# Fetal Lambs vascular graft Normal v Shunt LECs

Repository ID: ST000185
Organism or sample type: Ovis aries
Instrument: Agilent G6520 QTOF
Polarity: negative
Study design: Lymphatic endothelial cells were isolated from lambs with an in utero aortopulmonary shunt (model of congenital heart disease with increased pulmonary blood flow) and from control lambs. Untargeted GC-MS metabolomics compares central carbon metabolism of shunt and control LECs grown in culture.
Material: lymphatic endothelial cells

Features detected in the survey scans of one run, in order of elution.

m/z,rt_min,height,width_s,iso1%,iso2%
134.975,9.07,8.7e2,5,-,-
766.011,9.07,8.4e2,13,-,-
855.981,9.07,8.2e2,77,-,-
176.988,9.09,1.3e3,36,-,-
278.943,9.09,8.7e2,30,-,-
164.999,9.10,9.2e2,47,-,-
222.023,9.10,8.7e2,5,-,-
262.935,9.10,8.4e2,7,-,-
295.228,9.12,8.1e2,71,-,-
422.847,9.15,9.6e2,4,-,-
396.837,9.15,9.4e2,18,-,-
263.997,9.17,8.4e2,7,-,-
232.924,9.19,1.5e3,32,-,-
284.267,9.19,1.4e3,148,-,-
256.897,9.19,1.3e3,49,-,-
881.017,9.19,1.2e3,10,-,-
291.201,9.20,9.1e2,14,-,-
249.977,9.22,1.0e3,15,-,-
208.934,9.22,7.9e2,12,-,-
203.016,9.24,1.0e3,9,-,-
305.221,9.24,8.8e2,8,-,-
247.050,9.25,1.4e3,13,-,-
178.976,9.25,1.3e3,7,-,-
408.853,9.25,1.0e3,22,-,-
434.872,9.25,1.0e3,7,-,-
269.247,9.27,9.8e2,41,-,-
426.834,9.29,9.1e2,24,-,-
280.236,9.30,1.1e3,38,-,-
243.968,9.30,1.0e3,27,-,-
201.112,9.32,1.3e3,62,-,-
319.229,9.32,9.5e2,62,-,-
438.852,9.32,7.7e2,14,-,-
185.150,9.32,7.7e2,46,-,-
414.814,9.34,1.1e3,82,-,-
277.203,9.34,8.0e2,6,-,-
436.862,9.35,8.5e2,17,-,-
184.958,9.35,8.3e2,9,-,-
127.000,9.35,8.2e2,57,-,-
172.829,9.37,1.1e3,59,-,-
434.863,9.37,7.8e2,7,-,-
311.171,9.39,1.1e3,16,-,-
194.986,9.39,9.2e2,29,-,-
420.850,9.39,9.1e2,17,-,-
398.816,9.39,8.7e2,6,-,-
412.828,9.40,1.3e3,11,-,-
176.985,9.40,1.2e3,22,-,-
291.200,9.40,1.0e3,52,-,-
984.994,9.40,8.7e2,28,-,-
958.963,9.42,8.2e2,10,-,-
380.976,9.42,7.7e2,17,-,-
196.876,9.44,9.1e2,32,-,-
228.938,9.44,8.1e2,10,-,-
276.952,9.44,7.6e2,8,-,-
164.998,9.45,1.1e3,39,-,-
323.012,9.45,9.0e2,6,-,-
908.052,9.47,1.2e3,302,-,-
247.056,9.47,8.7e2,12,-,-
416.815,9.47,7.9e2,27,-,-
265.145,9.49,1.2e3,7,-,-
691.970,9.50,8.9e2,10,-,-
496.883,9.50,7.6e2,38,-,-
396.834,9.52,1.0e3,22,-,-
186.965,9.52,7.9e2,12,-,-
176.991,9.54,1.4e3,18,-,-
277.211,9.54,8.1e2,19,-,-
149.004,9.54,8.0e2,26,-,-
325.188,9.55,1.2e3,13,-,-
262.929,9.55,1.1e3,48,-,-
184.962,9.55,9.3e2,16,-,-
408.843,9.57,7.9e2,4,-,-
241.217,9.60,1.2e3,39,-,-
235.179,9.64,9.9e2,8,-,-
412.826,9.64,9.8e2,14,-,-
194.880,9.64,9.7e2,5,-,-
168.834,9.64,8.5e2,21,-,-
187.008,9.65,1.1e3,36,-,-
249.975,9.67,1.1e3,22,-,-
396.839,9.67,9.9e2,12,-,-
218.938,9.67,7.8e2,6,-,-
151.053,9.69,8.3e2,19,-,-
232.924,9.70,1.2e3,58,-,-
867.006,9.70,1.0e3,50,-,-
445.193,9.70,9.0e2,5,-,-
997.021,9.70,8.6e2,7,-,-
134.979,9.74,9.8e2,34,-,-
241.214,9.74,8.6e2,11,-,-
394.843,9.74,7.6e2,14,-,-
156.952,9.75,9.9e2,33,-,-
262.933,9.75,9.6e2,7,-,-
317.080,9.75,7.7e2,19,-,-
412.820,9.77,1.4e3,18,-,-
135.971,9.77,1.3e3,122,-,-
424.838,9.77,1.2e3,65,-,-
252.902,9.80,1.6e3,82,-,-
162.973,9.80,1.1e3,23,-,-
235.182,9.80,8.7e2,10,-,-
997.008,9.80,8.1e2,23,-,-
230.987,9.80,7.8e2,6,-,-
400.796,9.82,1.1e3,8,-,-
265.148,9.82,1.1e3,36,-,-
780.029,9.82,1.1e3,114,-,-
277.208,9.82,7.8e2,13,-,-
249.977,9.84,9.7e2,18,-,-
177.038,9.84,8.3e2,21,-,-
396.832,9.85,1.2e3,5,-,-
305.217,9.85,8.8e2,10,-,-
807.991,9.87,1.2e3,41,-,-
319.229,9.87,8.0e2,6,-,-
997.020,9.87,8.0e2,23,-,-
766.012,9.87,8.0e2,43,-,-
184.958,9.90,9.7e2,28,-,-
474.829,9.92,1.0e3,10,-,-
394.846,9.92,9.8e2,87,-,-
264.931,9.92,9.6e2,37,-,-
262.929,9.92,8.8e2,24,-,-
171.101,9.94,1.0e3,8,-,-
182.860,9.94,8.6e2,37,-,-
394.841,9.94,7.8e2,13,-,-
228.938,9.95,8.6e2,28,-,-
280.990,9.97,1.2e3,14,-,-
294.902,9.97,7.7e2,7,-,-
247.056,10.00,9.6e2,25,-,-
130.992,10.02,1.1e3,76,-,-
402.790,10.04,1.1e3,37,-,-
408.837,10.05,9.7e2,31,-,-
445.187,10.07,8.8e2,4,-,-
172.829,10.09,1.0e3,11,-,-
424.835,10.09,9.8e2,7,-,-
228.934,10.09,8.4e2,15,-,-
201.114,10.09,8.0e2,22,-,-
410.827,10.10,1.3e3,27,-,-
201.110,10.10,9.3e2,25,-,-
230.982,10.10,8.7e2,6,-,-
291.197,10.10,8.0e2,5,-,-
202.989,10.14,1.3e3,9,-,-
121.031,10.14,1.0e3,13,-,-
247.058,10.14,9.4e2,20,-,-
235.181,10.14,9.3e2,116,-,-
230.986,10.14,8.0e2,13,-,-
176.928,10.14,7.9e2,25,-,-
176.990,10.15,1.5e3,27,-,-
187.009,10.15,9.8e2,6,-,-
241.217,10.17,8.9e2,31,-,-
388.814,10.17,7.8e2,49,-,-
173.958,10.19,8.1e2,45,-,-
400.796,10.20,1.1e3,13,-,-
412.824,10.20,1.1e3,17,-,-
165.001,10.20,9.1e2,12,-,-
280.236,10.22,1.0e3,62,-,-
192.886,10.22,8.3e2,37,-,-
264.927,10.22,7.9e2,21,-,-
176.045,10.24,1.5e3,76,-,-
398.812,10.24,9.1e2,8,-,-
997.011,10.24,8.9e2,60,-,-
396.826,10.24,8.6e2,22,-,-
264.931,10.25,7.7e2,9,-,-
138.869,10.27,1.3e3,62,-,-
424.837,10.27,1.1e3,33,-,-
969.018,10.27,9.9e2,17,-,-
233.046,10.29,1.5e3,8,-,-
164.996,10.29,1.1e3,32,-,-
294.904,10.29,1.0e3,20,-,-
184.960,10.30,8.4e2,37,-,-
256.899,10.34,1.2e3,55,-,-
605.993,10.35,1.5e3,10,-,-
325.187,10.35,8.5e2,12,-,-
180.993,10.39,9.1e2,17,-,-
285.101,10.40,9.0e2,36,-,-
138.019,10.40,8.6e2,47,-,-
325.182,10.42,7.9e2,14,-,-
414.810,10.44,1.2e3,9,-,-
230.984,10.44,8.8e2,11,-,-
408.837,10.45,1.1e3,36,-,-
265.147,10.45,9.1e2,9,-,-
249.974,10.47,1.1e3,52,-,-
156.954,10.47,1.0e3,55,-,-
291.199,10.47,8.8e2,50,-,-
269.244,10.50,7.9e2,24,-,-
396.832,10.54,1.1e3,12,-,-
247.055,10.54,9.3e2,47,-,-
228.938,10.54,8.8e2,9,-,-
202.987,10.57,1.6e3,43,-,-
249.978,10.59,8.2e2,18,-,-
256.898,10.60,1.1e3,30,-,-
168.836,10.62,9.0e2,102,-,-
414.815,10.64,9.9e2,53,-,-
294.898,10.64,8.8e2,12,-,-
396.218,10.64,8.1e2,19,-,-
294.903,10.65,8.8e2,8,-,-
194.937,10.67,1.5e3,45,-,-
233.045,10.67,1.4e3,36,-,-
243.968,10.67,9.7e2,30,-,-
780.028,10.69,9.1e2,66,-,-
882.995,10.69,8.6e2,28,-,-
867.008,10.70,1.0e3,53,-,-
208.072,10.70,8.9e2,8,-,-
187.008,10.70,7.6e2,12,-,-
227.201,10.72,1.3e3,142,-,-
149.004,10.72,9.5e2,48,-,-
232.926,10.74,1.3e3,29,-,-
398.816,10.74,1.0e3,8,-,-
241.216,10.75,8.7e2,51,-,-
180.861,10.77,1.3e3,6,-,-
162.976,10.77,1.3e3,22,-,-
180.994,10.77,8.9e2,12,-,-
410.827,10.80,1.4e3,90,-,-
121.030,10.80,1.3e3,64,-,-
424.840,10.82,7.9e2,18,-,-
194.941,10.85,9.3e2,5,-,-
969.004,10.87,1.0e3,55,-,-
484.858,10.87,7.7e2,34,-,-
249.975,10.89,8.9e2,8,-,-
185.152,10.89,8.3e2,22,-,-
187.008,10.89,8.0e2,14,-,-
194.985,10.89,7.7e2,7,-,-
412.822,10.94,1.1e3,37,-,-
184.958,10.94,9.5e2,18,-,-
264.925,10.94,8.8e2,12,-,-
282.251,10.97,1.4e3,125,-,-
396.218,10.97,8.2e2,13,-,-
232.926,10.99,8.1e2,5,-,-
180.992,10.99,7.8e2,8,-,-
398.808,11.00,1.2e3,10,-,-
233.043,11.02,1.2e3,12,-,-
325.184,11.02,9.0e2,28,-,-
194.988,11.02,8.8e2,9,-,-
198.964,11.02,8.5e2,10,-,-
265.149,11.04,9.4e2,36,-,-
232.922,11.04,7.9e2,11,-,-
408.830,11.05,1.1e3,23,-,-
256.899,11.05,1.1e3,11,-,-
766.010,11.05,1.1e3,36,-,-
412.817,11.07,1.2e3,6,-,-
400.853,11.07,7.7e2,10,-,-
233.047,11.09,1.4e3,15,-,-
262.930,11.09,9.3e2,7,-,-
280.986,11.09,8.6e2,8,-,-
422.841,11.10,9.4e2,27,-,-
182.859,11.10,9.1e2,36,-,-
249.978,11.12,8.9e2,9,-,-
202.988,11.14,1.3e3,8,-,-
233.045,11.14,1.3e3,127,-,-
1010.021,11.14,7.7e2,17,-,-
156.957,11.15,1.0e3,9,-,-
263.037,11.17,1.6e3,8,-,-
230.983,11.17,7.9e2,30,-,-
264.926,11.20,9.0e2,7,-,-
194.985,11.20,7.8e2,18,-,-
394.845,11.22,9.6e2,25,-,-
247.061,11.24,8.7e2,11,-,-
352.856,11.24,8.5e2,10,-,-
256.902,11.25,1.0e3,26,-,-
246.900,11.27,8.0e2,22,-,-
392.847,11.27,7.8e2,53,-,-
199.169,11.30,1.4e3,43,-,-
420.848,11.30,8.5e2,11,-,-
394.847,11.32,8.9e2,18,-,-
396.831,11.32,8.6e2,13,-,-
882.993,11.34,7.9e2,29,-,-
408.833,11.39,1.1e3,19,-,-
472.846,11.39,7.6e2,14,-,-
121.029,11.42,1.3e3,92,-,-
969.005,11.42,9.9e2,50,-,-
164.992,11.42,9.7e2,9,-,-
422.838,11.42,7.8e2,14,-,-
127.001,11.44,1.6e3,63,-,-
184.960,11.44,8.2e2,7,-,-
424.835,11.44,7.9e2,19,-,-
412.821,11.45,1.2e3,24,-,-
402.791,11.45,1.0e3,54,-,-
396.217,11.47,9.1e2,36,-,-
325.183,11.47,9.0e2,19,-,-
201.113,11.47,8.7e2,32,-,-
198.965,11.49,1.2e3,36,-,-
178.860,11.49,8.9e2,9,-,-
252.903,11.50,1.4e3,31,-,-
94.981,11.52,9.5e2,37,-,-
98.952,11.54,1.5e3,85,-,-
204.967,11.54,8.7e2,25,-,-
256.905,11.57,1.0e3,15,-,-
218.944,11.57,8.6e2,7,-,-
254.955,11.57,7.6e2,22,-,-
138.941,11.59,1.4e3,146,-,-
262.931,11.59,9.7e2,13,-,-
182.858,11.60,1.3e3,14,-,-
202.990,11.60,1.0e3,5,-,-
334.895,11.62,1.5e3,37,-,-
194.937,11.62,1.3e3,59,-,-
402.788,11.62,1.2e3,15,-,-
180.994,11.62,8.5e2,10,-,-
178.864,11.64,1.1e3,41,-,-
412.819,11.67,1.3e3,93,-,-
867.008,11.67,1.1e3,101,-,-
400.793,11.69,1.6e3,50,-,-
352.859,11.69,1.1e3,39,-,-
280.991,11.69,7.8e2,40,-,-
1031.972,11.72,1.3e3,39,35,-
199.168,11.72,1.0e3,7,-,-
766.005,11.72,8.5e2,11,-,-
394.844,11.74,9.6e2,33,-,-
180.862,11.74,9.4e2,10,-,-
284.266,11.74,9.2e2,36,-,-
882.997,11.75,8.0e2,117,-,-
263.032,11.77,1.4e3,7,-,-
264.930,11.77,8.5e2,19,-,-
310.879,11.79,9.5e2,50,-,-
398.806,11.80,1.4e3,17,-,-
262.932,11.80,9.6e2,17,-,-
198.968,11.82,9.8e2,7,-,-
168.833,11.82,8.5e2,6,-,-
232.928,11.84,9.6e2,8,-,-
396.832,11.85,1.1e3,25,-,-
180.859,11.87,1.1e3,9,-,-
156.954,11.90,1.1e3,58,-,-
178.865,11.90,9.0e2,7,-,-
179.008,11.92,1.4e3,14,-,-
766.014,11.92,9.6e2,52,-,-
968.995,11.94,8.9e2,6,-,-
354.847,11.95,7.8e2,9,-,-
881.023,11.97,1.4e3,130,-,-
402.791,11.97,1.4e3,62,-,-
134.979,11.97,1.3e3,57,-,-
138.019,11.97,9.4e2,40,-,-
162.971,11.99,1.4e3,16,-,-
263.035,11.99,1.4e3,25,-,-
484.858,12.00,8.1e2,43,-,-
443.224,12.02,8.7e2,48,-,-
406.832,12.02,7.9e2,8,-,-
1015.994,12.04,1.3e3,47,32,-
969.008,12.04,9.0e2,30,-,-
178.862,12.05,9.8e2,16,-,-
198.965,12.07,8.7e2,22,-,-
264.926,12.07,8.7e2,19,-,-
244.905,12.07,8.0e2,8,-,-
194.938,12.10,1.1e3,12,-,-
264.929,12.10,7.8e2,10,-,-
172.830,12.17,1.2e3,130,-,-
202.988,12.17,1.0e3,9,-,-
162.976,12.19,1.6e3,41,-,-
400.793,12.20,1.5e3,23,-,-
433.291,12.24,8.3e2,34,-,-
396.217,12.24,8.1e2,37,-,-
410.823,12.25,1.5e3,49,-,-
256.903,12.25,1.2e3,20,-,-
178.864,12.25,7.8e2,22,-,-
182.859,12.32,9.2e2,60,-,-
580.256,12.32,8.5e2,23,-,-
202.990,12.34,1.2e3,54,-,-
264.927,12.34,8.1e2,17,-,-
956.980,12.37,1.1e3,7,-,-
156.951,12.37,9.3e2,12,-,-
284.269,12.39,9.4e2,14,-,-
235.180,12.39,9.0e2,33,-,-
262.931,12.39,9.0e2,18,-,-
1015.993,12.44,1.3e3,74,-,-
406.833,12.45,7.8e2,18,-,-
134.979,12.47,1.2e3,28,-,-
282.254,12.47,1.0e3,18,-,-
178.863,12.47,8.6e2,20,-,-
265.147,12.52,8.2e2,65,-,-
266.927,12.52,8.1e2,12,-,-
408.830,12.54,1.0e3,11,-,-
394.845,12.54,9.9e2,74,-,-
138.943,12.55,9.9e2,10,-,-
176.988,12.57,1.5e3,23,-,-
766.012,12.59,1.1e3,53,-,-
280.233,12.59,7.9e2,11,-,-
867.004,12.60,9.4e2,27,-,-
414.815,12.62,9.0e2,71,-,-
410.827,12.64,1.3e3,31,-,-
199.170,12.67,1.3e3,58,-,-
264.929,12.69,8.1e2,20,-,-
177.036,12.72,7.7e2,13,-,-
247.055,12.75,7.9e2,27,-,-
127.000,12.77,7.7e2,14,-,-
422.840,12.79,1.0e3,38,-,-
173.957,12.85,8.3e2,48,-,-
398.807,12.89,1.1e3,32,-,-
134.984,12.90,1.1e3,30,-,-
178.865,12.90,9.8e2,77,-,-
396.836,12.90,9.2e2,20,-,-
580.257,12.92,1.2e3,22,-,-
162.980,12.92,9.0e2,15,-,-
180.861,12.95,1.2e3,97,-,-
422.839,12.97,9.5e2,9,-,-
179.012,12.99,1.5e3,16,-,-
280.237,12.99,8.4e2,43,-,-
171.137,13.00,1.5e3,14,-,-
262.930,13.00,1.1e3,59,-,-
396.218,13.02,7.7e2,42,-,-
969.005,13.05,8.2e2,37,-,-
433.294,13.09,9.6e2,34,-,-
156.949,13.12,8.5e2,10,-,-
180.859,13.14,1.0e3,10,-,-
256.898,13.20,1.4e3,65,-,-
402.789,13.20,1.1e3,26,-,-
396.829,13.20,8.7e2,22,-,-
766.013,13.20,8.6e2,25,-,-
424.838,13.22,9.3e2,60,-,-
284.266,13.24,9.9e2,43,-,-
